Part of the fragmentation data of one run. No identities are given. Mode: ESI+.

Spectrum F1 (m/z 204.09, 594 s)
189.125: 43
186.981: 33
186.016: 999
176.045: 137
167.950: 356
162.003: 66
161.063: 28
160.103: 36
158.168: 74
148.084: 32
144.160: 30
138.058: 94
129.938: 140
127.995: 21
125.916: 375
84.026: 24
74.885: 55

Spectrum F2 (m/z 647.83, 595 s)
639.460: 34
638.432: 66
631.054: 129
630.277: 838
629.178: 999
628.369: 33
626.391: 39
625.102: 59
618.748: 43
616.142: 36
615.149: 92
612.147: 187
611.284: 194
604.324: 121
603.268: 197
602.285: 70
601.075: 40
592.772: 47
587.962: 83
586.536: 60
585.927: 48
585.239: 127
583.499: 43
567.241: 44
549.300: 56
425.202: 42
355.308: 34
338.675: 33

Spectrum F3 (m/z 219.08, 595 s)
219.080: 790
202.154: 49
200.959: 287
199.978: 22
191.016: 84
190.128: 24
176.959: 86
176.076: 28
175.006: 22
174.092: 28
173.145: 47
169.012: 27
163.112: 24
161.035: 21
158.998: 27
148.035: 55
146.937: 999

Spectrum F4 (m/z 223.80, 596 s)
207.101: 150
206.094: 885
205.042: 999
196.222: 110
195.042: 121
192.201: 41
191.022: 84
187.240: 43
183.047: 47
182.068: 85
180.985: 441
180.052: 38
178.958: 167
178.161: 164
177.097: 176
167.074: 69
165.011: 142
164.149: 82
163.081: 330
161.148: 42
153.039: 107
150.988: 50
150.073: 33
149.114: 71
137.150: 32
124.039: 34
121.113: 33
92.909: 31

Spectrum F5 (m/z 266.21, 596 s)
249.106: 41
248.146: 999
238.146: 45
234.185: 41
231.164: 24
230.069: 40
224.097: 41
223.064: 21
222.144: 104
220.142: 189
206.133: 90
198.140: 36
192.049: 248
180.107: 50
178.038: 41
164.090: 35
152.036: 22
150.031: 45
136.131: 27

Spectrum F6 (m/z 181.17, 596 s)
164.014: 584
163.006: 953
153.040: 277
149.843: 21
149.106: 77
147.124: 72
139.884: 35
139.030: 304
137.912: 63
136.866: 140
136.023: 88
135.049: 254
125.027: 52
123.960: 38
122.977: 999
122.009: 49
121.026: 69
110.958: 90
110.079: 32
109.006: 40
107.865: 29
107.031: 23
97.041: 58
95.056: 38
80.883: 38
58.917: 60

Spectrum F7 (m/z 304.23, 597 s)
287.118: 218
286.115: 726
285.316: 29
277.205: 20
275.945: 61
275.050: 43
272.006: 36
269.002: 55
268.135: 46
262.141: 108
261.100: 57
260.234: 108
259.194: 96
258.136: 133
248.168: 48
246.226: 29
245.144: 28
244.075: 90
242.174: 35
232.132: 49
215.215: 25
210.107: 88
205.035: 236
204.151: 999
202.125: 36
159.085: 34
146.148: 21
140.145: 43

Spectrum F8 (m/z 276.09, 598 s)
259.103: 78
258.083: 999
257.122: 100
248.021: 51
247.206: 47
244.212: 67
242.998: 22
239.956: 52
234.013: 71
233.024: 41
232.150: 129
231.200: 68
230.138: 124
229.247: 36
220.122: 62
218.062: 71
216.987: 30
216.129: 117
202.150: 31
201.214: 23
192.035: 34
189.963: 39
187.900: 55
178.990: 28
176.124: 22
166.168: 23
164.080: 25
150.056: 29

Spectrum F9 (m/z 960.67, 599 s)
943.313: 56
942.346: 999
941.311: 108
933.700: 39
928.972: 38
927.798: 129
924.195: 320
915.929: 195
898.299: 51
889.473: 66
888.010: 34
882.801: 68
880.166: 69
868.896: 73
862.177: 54
860.385: 46
739.374: 61
723.033: 46
637.882: 210
629.250: 37
568.272: 88
563.255: 37
554.239: 41
536.197: 37
503.150: 62
490.403: 46
475.052: 116
301.259: 59

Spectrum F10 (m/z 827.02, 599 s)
818.448: 38
817.150: 99
814.872: 95
810.662: 43
810.060: 42
809.098: 608
808.178: 999
804.788: 45
803.697: 40
799.355: 35
791.141: 250
790.221: 160
783.121: 115
782.249: 251
773.338: 58
768.333: 57
766.250: 39
765.258: 99
764.199: 96
763.162: 36
745.911: 42
741.210: 55
731.926: 46
700.113: 36
643.892: 65
576.209: 37
552.446: 36
525.335: 46

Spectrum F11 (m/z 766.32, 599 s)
757.165: 92
750.064: 56
749.538: 72
748.765: 244
748.061: 999
747.334: 45
745.928: 68
731.037: 65
730.264: 101
729.192: 60
727.723: 44
722.148: 228
720.672: 97
712.346: 66
711.235: 59
704.336: 147
693.273: 55
686.514: 61
684.860: 60
677.894: 54
667.547: 100
633.834: 40
608.131: 41
522.778: 53
501.500: 44
495.282: 58
475.523: 43
434.240: 44

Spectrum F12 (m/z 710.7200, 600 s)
701.291: 97
693.985: 55
693.085: 999
692.156: 921
683.383: 33
679.158: 44
675.224: 166
674.246: 172
670.445: 32
669.857: 31
667.290: 194
666.292: 258
664.958: 57
657.112: 29
656.211: 64
649.299: 31
648.287: 104
647.152: 34
631.198: 47
628.057: 65
613.256: 50
609.278: 58
551.353: 40
550.563: 33
540.604: 33
521.341: 34
520.272: 34
509.580: 30

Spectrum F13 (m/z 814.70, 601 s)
805.228: 108
797.164: 211
796.160: 999
795.515: 88
792.633: 54
787.756: 31
784.104: 58
779.505: 114
778.533: 154
774.522: 54
770.941: 51
770.181: 334
768.078: 79
761.328: 32
760.152: 62
752.005: 54
733.510: 34
702.201: 36
691.282: 27
669.163: 30
662.694: 47
645.143: 35
602.114: 28
586.764: 32
489.295: 27
415.798: 36
338.085: 28
324.067: 35

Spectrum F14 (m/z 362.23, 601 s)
353.405: 55
345.095: 362
344.172: 999
343.250: 37
334.061: 30
330.210: 62
326.962: 60
326.183: 49
319.204: 30
318.292: 185
317.137: 64
316.209: 164
304.323: 29
303.221: 32
302.208: 70
301.234: 32
300.197: 64
298.969: 27
298.224: 64
289.160: 33
288.279: 37
286.221: 40
281.170: 41
274.210: 27
246.109: 44
232.194: 29
220.065: 115
190.182: 29

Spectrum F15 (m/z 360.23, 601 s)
360.230: 178
343.092: 355
342.145: 999
341.101: 50
333.087: 43
332.188: 58
328.110: 91
325.155: 88
324.146: 228
318.079: 33
317.109: 71
316.211: 110
315.159: 104
314.154: 147
301.069: 32
300.164: 143
299.227: 34
298.222: 60
297.197: 28
289.094: 28
286.129: 70
282.164: 44
281.174: 29
274.150: 64
260.049: 144
246.091: 134
222.912: 30
190.998: 30

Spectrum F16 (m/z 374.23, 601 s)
365.404: 28
357.041: 361
356.175: 999
355.111: 71
346.121: 49
339.017: 119
338.097: 110
331.095: 63
330.214: 160
329.053: 55
328.117: 116
327.261: 25
316.115: 33
315.265: 48
314.118: 70
313.149: 29
312.132: 30
311.216: 35
300.262: 26
286.145: 27
275.177: 47
235.110: 32
233.200: 29
217.149: 34
216.213: 52
206.064: 26
190.063: 197
189.052: 25

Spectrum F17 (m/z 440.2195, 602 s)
423.142: 144
422.205: 448
421.173: 90
411.235: 131
410.201: 583
408.237: 26
405.016: 50
404.060: 72
397.131: 34
396.175: 131
394.177: 35
392.160: 42
379.172: 219
378.174: 999
348.144: 68
342.211: 32
335.162: 41
334.226: 280
288.161: 30
276.092: 70
263.118: 88
262.206: 67
260.281: 37
248.201: 44
221.092: 68
220.146: 331
219.127: 31
176.087: 94

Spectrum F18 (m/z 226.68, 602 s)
212.145: 29
210.053: 43
209.121: 423
208.088: 999
206.003: 24
199.183: 180
198.125: 45
195.093: 29
194.092: 57
190.975: 55
190.034: 30
185.029: 76
184.160: 83
183.052: 58
182.115: 84
181.110: 137
180.067: 316
170.109: 28
168.130: 88
167.091: 67
166.213: 107
155.024: 29
152.142: 28
149.109: 27
144.116: 28
142.890: 28
138.988: 34
124.156: 34

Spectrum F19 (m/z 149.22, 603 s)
131.050: 999
121.946: 346
121.095: 592
116.873: 95
108.045: 404
107.123: 859
93.011: 423
91.112: 163
88.961: 51
83.044: 68
80.889: 70

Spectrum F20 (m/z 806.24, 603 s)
796.454: 65
793.660: 80
788.898: 66
788.095: 999
787.319: 250
783.889: 50
782.578: 46
778.879: 39
774.289: 81
770.249: 246
769.171: 61
766.820: 36
762.228: 246
761.511: 63
755.972: 45
752.278: 140
744.124: 37
737.136: 84
726.304: 69
718.196: 44
707.862: 62
678.265: 38
638.387: 50
602.527: 41
583.960: 44
508.204: 42
409.317: 36
331.136: 41

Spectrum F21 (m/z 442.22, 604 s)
425.203: 120
424.164: 644
423.267: 200
413.195: 137
412.217: 591
411.252: 275
406.235: 66
398.154: 154
397.182: 70
394.243: 41
381.201: 212
380.212: 999
379.202: 422
378.255: 100
350.191: 54
342.276: 45
335.253: 174
334.186: 276
288.172: 44
276.188: 67
263.119: 100
262.126: 87
248.124: 60
221.127: 159
220.161: 417
178.109: 109
177.063: 48
176.110: 103

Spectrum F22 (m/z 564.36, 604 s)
554.744: 22
547.156: 999
546.328: 247
545.753: 139
532.318: 20
529.070: 61
528.206: 42
520.276: 47
503.225: 32
502.264: 25

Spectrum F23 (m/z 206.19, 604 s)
191.113: 999
189.116: 72
187.922: 339
177.959: 129
176.086: 118
164.007: 455
163.070: 64
162.124: 45
161.138: 21
160.098: 43
150.036: 105
148.075: 25
147.073: 56
136.121: 25
135.086: 35
120.970: 49
107.068: 30

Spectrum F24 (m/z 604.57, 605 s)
594.877: 62
592.080: 25
588.206: 54
587.058: 733
586.128: 999
576.359: 71
573.123: 39
571.976: 130
569.079: 128
568.189: 96
561.124: 112
560.120: 233
558.915: 74
558.018: 41
550.909: 52
550.159: 41
547.058: 50
545.301: 26
543.244: 44
542.254: 38
533.319: 39
525.029: 35
524.107: 47
518.793: 28
516.119: 24
476.133: 26
439.187: 33
357.963: 25

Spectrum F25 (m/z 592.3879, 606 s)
575.132: 449
574.148: 636
564.136: 36
561.123: 52
560.028: 77
557.619: 29
557.045: 94
556.173: 163
549.219: 64
548.321: 98
547.659: 66
547.139: 999
539.194: 48
538.202: 57
532.369: 26
531.183: 52
530.061: 104
528.297: 30
520.556: 25
504.163: 34
503.162: 44
478.225: 26
459.263: 34
396.988: 32
352.906: 34
309.132: 26
221.183: 39
177.220: 39

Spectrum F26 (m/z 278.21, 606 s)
261.132: 502
260.139: 999
249.140: 108
246.123: 83
243.205: 151
236.264: 83
235.133: 95
234.266: 83
232.135: 120
225.153: 135
218.241: 39
215.098: 134
205.227: 55
204.199: 39
201.097: 198
191.080: 61
187.136: 63
183.090: 38
177.119: 45
173.064: 76
167.094: 61
161.021: 79
153.019: 124
146.988: 105
137.001: 39
133.065: 39
119.115: 42
95.006: 52

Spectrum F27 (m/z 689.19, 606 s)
679.829: 126
679.290: 48
672.154: 106
671.126: 938
670.261: 999
666.877: 40
657.210: 75
654.159: 75
653.115: 425
652.038: 162
648.528: 70
645.225: 178
644.296: 203
643.321: 36
635.165: 47
629.313: 40
627.358: 102
626.744: 64
626.073: 51
625.132: 53
614.295: 36
613.236: 32
609.421: 76
605.767: 50
537.294: 50
514.206: 34
308.320: 39
281.056: 37

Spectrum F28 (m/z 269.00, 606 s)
252.104: 62
251.062: 999
250.125: 411
241.018: 112
236.975: 61
234.154: 55
233.030: 123
232.043: 49
227.037: 96
226.038: 49
225.036: 148
223.998: 45
223.159: 118
222.085: 80
221.028: 50
213.056: 70
210.178: 67
209.056: 49
208.136: 35
206.099: 41
204.990: 42
194.950: 44
181.185: 96
180.044: 327
175.088: 36
140.976: 814
122.983: 99
94.896: 42

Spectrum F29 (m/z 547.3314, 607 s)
538.550: 39
537.702: 52
530.154: 355
529.161: 999
528.268: 187
527.064: 29
515.104: 51
512.193: 52
511.136: 214
506.504: 31
504.281: 88
503.177: 285
502.340: 83
501.258: 52
488.280: 32
486.299: 48
485.763: 30
485.132: 79
469.205: 35
459.248: 123
441.196: 37
420.315: 52
397.084: 38
353.271: 32
309.209: 77
265.175: 127
221.274: 78
176.944: 101

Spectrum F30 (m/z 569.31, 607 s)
569.307: 999
560.762: 16
560.026: 43
552.607: 17
552.103: 164
551.162: 371
550.404: 126
546.514: 16
542.240: 13
538.245: 14
537.270: 37
536.112: 13
534.041: 24
533.228: 71
532.313: 23
525.236: 73
524.202: 31
523.304: 19
519.804: 19
515.006: 15
510.137: 22
509.269: 14
508.095: 45
507.317: 22
489.125: 14
479.277: 15
451.070: 16
442.163: 21

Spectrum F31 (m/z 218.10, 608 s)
216.055: 20
203.199: 54
202.164: 32
200.962: 999
200.028: 923
199.077: 63
190.089: 254
189.211: 62
188.093: 22
186.078: 423
182.995: 21
176.992: 115
176.099: 124
174.892: 44
174.149: 102
173.029: 80
172.084: 190
167.907: 636
162.077: 47
157.961: 66
155.042: 52
148.167: 40
138.089: 81
135.087: 56
128.076: 21
125.986: 175
112.033: 35
83.882: 38

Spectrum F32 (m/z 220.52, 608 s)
204.061: 107
203.070: 602
201.990: 999
193.105: 149
192.049: 193
191.054: 43
190.019: 74
188.165: 88
179.181: 139
178.066: 178
177.141: 107
176.116: 123
175.144: 78
174.145: 103
165.056: 42
164.051: 63
162.178: 39
161.094: 77
160.153: 27
151.029: 23
150.132: 28
149.079: 34
147.183: 21
136.119: 43
133.036: 30

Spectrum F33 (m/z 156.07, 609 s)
139.009: 90
138.004: 999
128.005: 151
125.934: 42
115.032: 21
113.948: 978
112.941: 25
112.041: 33
110.034: 360

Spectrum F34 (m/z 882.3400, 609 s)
872.657: 189
867.958: 75
864.252: 999
863.455: 419
861.772: 129
847.163: 64
846.205: 183
838.281: 468
836.572: 70
828.406: 134
825.373: 107
823.593: 52
822.928: 117
820.221: 174
819.368: 70
801.290: 95
792.467: 54
787.466: 66
784.061: 130
781.431: 59
744.324: 151
695.844: 61
686.379: 125
678.339: 89
676.721: 128
611.469: 63
537.128: 76
259.176: 114

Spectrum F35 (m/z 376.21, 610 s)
367.054: 39
359.174: 226
358.010: 999
357.084: 74
349.325: 29
348.272: 177
345.131: 37
344.053: 50
340.956: 94
340.090: 139
334.292: 27
333.054: 29
332.164: 120
331.197: 130
330.204: 350
316.216: 85
315.137: 27
313.056: 69
312.283: 75
298.229: 25
296.199: 25
288.298: 25
277.112: 29
272.215: 27
234.179: 21
232.045: 20
217.108: 42
207.931: 21

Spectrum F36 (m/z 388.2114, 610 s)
371.088: 57
370.175: 545
360.209: 174
352.189: 56
346.299: 125
344.215: 999
342.195: 131
326.119: 51
324.173: 57
289.218: 54
271.121: 622
258.170: 520
242.144: 58
236.086: 36
225.105: 78
207.099: 77
202.020: 36
197.158: 65
192.123: 29
190.078: 289
183.096: 95
180.972: 83
176.127: 30
162.099: 46
159.102: 122
154.966: 30
142.990: 106
130.949: 73

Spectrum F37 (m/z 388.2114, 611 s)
372.177: 135
371.116: 999
370.150: 59
361.128: 159
357.106: 64
354.167: 42
353.105: 113
347.029: 128
345.171: 707
344.143: 120
343.044: 148
329.396: 51
327.195: 74
325.249: 44
316.096: 43
301.140: 64
290.152: 37
272.110: 326
271.074: 116
259.114: 250
258.179: 126
243.147: 55
191.023: 120
190.014: 113
182.122: 57
160.129: 53
159.066: 66
131.020: 52

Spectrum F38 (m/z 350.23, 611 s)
340.786: 40
333.151: 270
332.191: 999
331.212: 79
322.228: 66
318.204: 77
315.066: 72
314.220: 114
307.166: 38
306.168: 132
305.010: 124
304.099: 202
297.131: 27
296.096: 25
294.134: 33
290.235: 58
288.751: 26
288.185: 71
287.119: 27
286.151: 48
278.212: 38
276.105: 34
259.153: 23
178.128: 29
172.009: 57
166.145: 26
125.957: 24
124.972: 73

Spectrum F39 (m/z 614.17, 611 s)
605.149: 160
597.152: 200
596.172: 999
595.287: 554
591.474: 50
582.151: 76
581.320: 74
578.723: 199
578.009: 134
577.310: 60
571.508: 33
570.236: 203
569.215: 152
568.623: 35
568.081: 45
567.512: 31
563.498: 44
560.382: 49
559.740: 31
553.436: 58
552.278: 158
548.260: 34
538.952: 39
535.372: 31
534.042: 30
513.751: 37
488.967: 50
451.212: 32

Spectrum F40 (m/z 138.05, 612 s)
121.132: 52
120.062: 696
110.087: 354
95.901: 999
95.041: 43
81.951: 28
72.029: 24
69.056: 77

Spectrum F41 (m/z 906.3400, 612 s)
888.091: 999
887.143: 200
884.399: 71
878.780: 145
875.144: 78
870.872: 72
870.005: 420
864.561: 128
862.380: 210
844.227: 153
842.074: 95
836.409: 67
830.728: 186
826.028: 89
823.786: 83
803.795: 97
801.830: 153
760.514: 121
732.310: 169
729.314: 81
701.432: 326
699.515: 73
672.159: 68
665.446: 106
627.156: 67
625.424: 71
585.392: 68
374.915: 83

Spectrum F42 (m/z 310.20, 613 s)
293.070: 173
292.062: 999
291.117: 42
282.157: 111
278.702: 32
278.089: 91
274.179: 62
273.234: 26
269.132: 32
268.137: 26
267.068: 31
266.172: 169
264.963: 66
264.124: 200
262.718: 27
257.169: 27
254.068: 45
252.105: 44
250.218: 136
248.213: 63
246.200: 57
238.146: 63
231.156: 30
218.104: 41
210.005: 43
166.209: 40
165.017: 28
152.102: 40

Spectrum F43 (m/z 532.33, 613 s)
523.652: 30
522.748: 68
517.401: 27
515.154: 441
514.207: 999
513.465: 44
505.029: 27
504.231: 44
502.332: 31
500.284: 39
497.170: 126
496.135: 163
489.245: 80
488.309: 302
487.050: 50
486.259: 69
478.569: 40
472.360: 46
471.166: 57
470.225: 43
469.186: 37
465.992: 23
452.253: 44
444.300: 27
430.270: 44
371.390: 33
370.373: 122
270.332: 26

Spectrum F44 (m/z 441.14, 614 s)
432.333: 34
424.162: 195
423.184: 999
422.326: 609
412.194: 46
410.327: 52
409.033: 63
406.015: 78
405.095: 173
404.087: 99
398.147: 38
397.166: 145
396.178: 155
395.064: 155
394.258: 31
383.004: 32
382.295: 29
380.932: 44
380.198: 49
379.082: 120
378.064: 147
377.066: 58
368.299: 38
364.193: 38
356.391: 29
348.306: 32
324.250: 34
271.025: 30

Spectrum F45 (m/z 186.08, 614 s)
169.074: 28
168.027: 999
157.975: 91
150.002: 29
144.012: 346
141.930: 97
140.046: 96
138.098: 59
130.009: 30
126.952: 69
125.953: 344
124.060: 39
109.067: 22
103.924: 20
98.099: 29
59.969: 22

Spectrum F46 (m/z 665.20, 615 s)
656.206: 26
655.557: 76
648.210: 205
647.161: 999
646.268: 484
643.436: 69
633.101: 56
630.283: 29
629.070: 132
628.181: 78
621.273: 137
620.441: 134
619.342: 81
616.776: 30
610.243: 30
603.225: 62
602.426: 33
593.063: 37
588.020: 25
585.333: 47
577.476: 25
576.348: 44
567.264: 35
549.342: 43
548.483: 27
527.150: 34
478.100: 25
445.506: 33

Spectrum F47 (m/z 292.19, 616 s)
292.190: 286
275.104: 88
274.062: 803
273.141: 24
264.262: 63
263.059: 24
260.184: 29
257.128: 135
256.165: 999
250.130: 24
248.073: 66
247.148: 45
246.096: 146
245.055: 119
236.033: 27
234.281: 23
232.227: 67
229.090: 51
228.262: 22
220.028: 25
218.185: 41
205.136: 24
201.099: 35
189.065: 22
178.209: 45
171.217: 20
166.100: 22
149.942: 22

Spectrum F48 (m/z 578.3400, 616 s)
569.837: 63
569.220: 60
568.369: 32
561.192: 705
560.259: 999
559.354: 188
551.363: 45
550.313: 30
546.004: 71
543.193: 175
542.273: 205
535.164: 40
534.056: 135
533.212: 96
532.466: 77
524.123: 33
519.428: 59
517.232: 52
516.166: 76
515.222: 38
505.271: 43
500.750: 27
498.349: 39
473.426: 29
463.317: 29
462.096: 56
450.316: 36
434.235: 32

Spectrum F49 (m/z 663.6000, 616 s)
654.480: 100
651.615: 34
647.119: 41
646.145: 722
645.117: 999
634.220: 40
632.310: 40
631.218: 59
628.235: 103
627.054: 164
620.297: 85
619.297: 170
618.525: 40
617.167: 59
613.298: 46
604.196: 65
602.180: 94
601.125: 83
584.268: 47
583.115: 52
582.100: 42
566.303: 34
536.258: 46
535.729: 46
535.097: 38
529.213: 34
518.313: 32
453.046: 54

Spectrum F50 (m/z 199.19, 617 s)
184.120: 66
182.019: 139
180.966: 999
171.048: 139
167.156: 94
163.112: 99
157.988: 189
157.092: 154
156.049: 43
155.054: 41
153.039: 190
139.117: 87
134.994: 48
128.963: 53
124.930: 30
122.082: 76
120.926: 42
116.842: 34
111.905: 41
111.124: 42
108.076: 65
99.935: 61
98.078: 88
97.006: 89
96.133: 46
93.064: 31
83.964: 89
68.996: 33

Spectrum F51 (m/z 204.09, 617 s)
189.074: 23
187.135: 36
186.004: 999
176.072: 123
172.014: 32
167.895: 417
162.131: 76
158.079: 45
148.037: 21
143.905: 43
138.037: 89
125.933: 496

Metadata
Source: Spheciospongia vesparium
Acquired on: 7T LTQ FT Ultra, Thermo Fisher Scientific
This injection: material: seawater dissolved organic matter extract; treatment: inhalant reef water; method: reverse phase LC, positive ESI, FT-ICR; setting: near-shore hard bottom reef
Project: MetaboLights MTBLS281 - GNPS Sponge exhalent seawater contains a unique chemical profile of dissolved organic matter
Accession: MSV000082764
